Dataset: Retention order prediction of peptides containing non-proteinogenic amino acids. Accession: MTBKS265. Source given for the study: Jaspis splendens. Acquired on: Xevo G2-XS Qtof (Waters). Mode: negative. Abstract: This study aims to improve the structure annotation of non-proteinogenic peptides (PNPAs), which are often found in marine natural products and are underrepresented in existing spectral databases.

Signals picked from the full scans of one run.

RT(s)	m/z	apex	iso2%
809	146.935	5.8e2	-
809	102.946	5.1e2	-
810	101.944	3.2e2	-
810	263.865	3.8e2	-
810	307.859	5.2e2	-
811	307.850	4.8e2	-
811	352.851	3.9e2	-
812	217.861	3.6e2	-
812	235.924	3.0e2	-
813	235.924	4.0e2	-
813	101.939	3.9e2	-
813	190.926	3.3e2	-
813	217.860	4.0e2	-
813	307.847	3.2e2	-
813	235.933	3.4e2	-
814	217.871	2.7e2	-
814	207.929	2.5e2	-
814	101.942	4.7e2	-
814	217.862	4.5e2	-
815	235.926	3.8e2	-
815	102.951	6.3e2	-
815	352.856	4.6e2	-
816	190.926	3.6e2	-
816	102.948	6.7e2	-
816	263.870	3.6e2	-
816	101.939	4.0e2	-
817	453.786	2.9e2	-
817	352.851	3.9e2	-
817	263.863	3.9e2	-
817	262.854	2.6e2	-
817	102.951	5.2e2	-
817	235.918	2.5e2	-
818	235.929	4.7e2	-
818	116.930	2.8e2	-
818	190.929	4.0e2	-
818	218.869	2.7e2	-
818	307.855	5.3e2	-
818	102.948	6.0e2	-
818	145.931	4.5e2	-
819	145.930	4.7e2	-
819	217.859	3.8e2	-
819	101.945	3.2e2	-
819	262.859	3.3e2	-
819	352.857	3.1e2	-
819	146.944	3.8e2	-
819	190.927	3.5e2	-
821	145.935	3.4e2	-
821	336.864	2.7e2	-
821	352.846	2.5e2	-
821	217.860	3.2e2	-
821	235.922	2.9e2	-
821	102.950	6.1e2	-
822	145.930	6.5e2	-
822	173.873	2.4e2	-
822	352.850	3.2e2	-
822	145.933	4.5e2	-
822	190.933	2.6e2	-
823	263.863	3.4e2	-
823	307.853	4.5e2	-
823	263.872	3.7e2	-
823	101.944	3.1e2	-
824	190.927	4.2e2	-
824	453.787	2.8e2	-
824	336.861	3.5e2	-
824	352.862	3.0e2	-
824	217.864	4.5e2	-
824	102.944	4.8e2	-
825	101.945	2.6e2	-
825	263.856	2.3e2	-
825	102.949	6.2e2	-
825	262.863	2.9e2	-
825	352.860	2.4e2	-
826	217.864	3.7e2	-
826	352.852	2.4e2	-
826	235.929	2.9e2	-
826	307.858	5.4e2	-
826	190.930	5.0e2	-
827	102.946	6.1e2	-
827	146.948	2.6e2	-
827	263.863	3.1e2	-
827	307.852	2.8e2	-
828	102.949	6.7e2	-
828	101.941	4.8e2	-
829	145.932	4.2e2	-
829	217.854	2.4e2	-
829	101.943	2.8e2	-
829	336.861	2.6e2	-
830	235.930	2.9e2	-
831	453.777	3.1e2	-
831	190.928	4.8e2	-
831	217.863	2.4e2	-
831	307.852	6.2e2	-
831	235.925	4.2e2	-
832	145.931	4.4e2	-
832	190.932	4.4e2	-
832	352.853	2.4e2	-
832	307.859	5.7e2	-
832	101.940	2.4e2	-
832	102.948	5.5e2	-
832	307.849	3.5e2	-
